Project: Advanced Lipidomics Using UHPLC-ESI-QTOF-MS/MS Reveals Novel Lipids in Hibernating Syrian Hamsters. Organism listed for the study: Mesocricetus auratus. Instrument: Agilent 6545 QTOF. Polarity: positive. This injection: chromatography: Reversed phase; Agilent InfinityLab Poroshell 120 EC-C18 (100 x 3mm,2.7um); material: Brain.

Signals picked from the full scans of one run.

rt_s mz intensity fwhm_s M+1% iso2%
326 817.5796 3.0e2 8 - -
326 413.2652 2.6e2 15 - -
327 850.2507 1.8e3 6 61 63
327 919.4936 9.2e2 8 70 -
327 930.9858 7.3e2 10 62 -
327 763.5612 6.3e2 8 - -
327 784.5841 5.3e2 8 - -
329 762.6004 1.6e3 7 39 -
329 636.5663 1.1e3 6 - -
329 806.5922 8.4e2 31 69 -
329 564.3580 4.2e2 23 - -
329 732.5485 3.5e2 23 - -
329 116.1436 3.4e2 16 - -
329 608.3843 2.3e2 10 - -
330 791.5925 7.6e2 11 - -
330 657.5007 7.3e2 6 - -
330 658.5087 5.8e2 19 - -
330 744.5544 5.1e2 5 - -
330 726.5462 4.5e2 14 - -
330 1057.4317 4.3e2 7 105 -
330 214.2526 3.6e2 19 - -
330 316.2340 2.9e2 18 - -
332 952.4664 1.8e3 11 113 -
332 1203.7336 1.5e3 7 64 -
332 963.4583 1.4e3 11 110 -
332 758.5332 7.4e2 12 47 -
332 241.0035 7.3e2 113 - -
332 930.4852 6.5e2 10 - -
332 974.9496 5.4e2 10 85 -
332 750.5684 4.9e2 12 - -
332 846.6200 4.5e2 22 - -
332 847.6222 4.1e2 10 - -
332 395.3568 2.7e2 11 - -
333 399.3255 1.6e3 5 - -
333 371.3178 8.3e2 19 - -
333 751.5816 7.6e2 23 49 -
333 457.3780 7.5e2 5 - -
333 151.0963 4.5e2 24 - -
333 735.5861 3.5e2 8 - -
333 762.5634 3.1e2 8 - -
334 686.1821 1.3e3 7 42 -
334 789.5747 4.8e2 14 - -
334 164.9252 3.9e2 31 - -
334 688.5193 2.7e2 18 - -
336 447.3462 1.3e3 40 37 -
336 453.3987 3.4e2 19 - -
337 505.3961 1.7e3 49 44 -
337 509.4300 6.7e2 5 - -
338 842.5891 8.4e2 10 51 -
338 826.5931 6.7e2 28 - -
338 384.2954 4.5e2 71 - -
338 392.2872 4.0e2 21 - -
338 469.3278 3.8e2 29 - -
340 760.5811 6.4e2 17 - -
340 298.3463 4.6e2 73 - -
341 294.2059 4.6e2 35 - -
341 513.4197 3.6e2 22 - -
341 702.5350 3.4e2 47 - -
341 316.2328 2.4e2 13 - -
343 385.3459 1.5e3 7 - -
343 761.5831 5.2e2 14 - -
343 733.5701 5.2e2 27 64 -
343 742.5368 4.3e2 10 - -
343 401.3457 4.2e2 22 - -
343 198.9927 4.1e2 28 - -
344 824.5783 5.5e2 7 - -
344 182.1649 4.7e2 42 - -
344 806.5345 4.6e2 14 - -
344 431.3913 3.3e2 33 - -
344 230.9566 3.0e2 6 - -
345 469.3931 4.3e2 24 - -
345 112.1121 4.2e2 10 - -
345 178.1233 3.5e2 20 - -
347 153.1385 1.1e3 200 - -
347 766.5366 8.5e2 8 - -
347 485.4317 5.6e2 13 - -
347 793.5772 5.1e2 34 - -
347 497.4244 3.7e2 55 - -
347 196.1802 3.7e2 10 - -
347 151.0959 3.5e2 13 - -
348 726.5439 7.2e2 10 - -
348 744.5534 6.3e2 7 - -
348 641.5446 5.6e2 6 - -
348 188.9684 5.5e2 84 - -
348 612.5551 5.3e2 27 - -
348 828.6086 5.0e2 10 - -
348 425.3376 3.9e2 10 - -
348 427.3830 2.3e2 7 - -
350 148.9535 3.2e2 24 - -
350 384.3614 2.9e2 6 - -
351 782.5343 8.9e2 7 - -
351 830.6251 7.1e2 15 51 -
351 500.3789 5.6e2 101 - -
351 435.2656 3.6e2 24 - -
351 761.5857 3.2e2 11 - -
353 110.0964 1.2e3 98 - -
353 1101.0404 5.0e2 6 113 -
353 657.2350 4.9e2 6 - -
353 333.3344 4.1e2 24 - -
353 1090.0468 3.7e2 6 - -
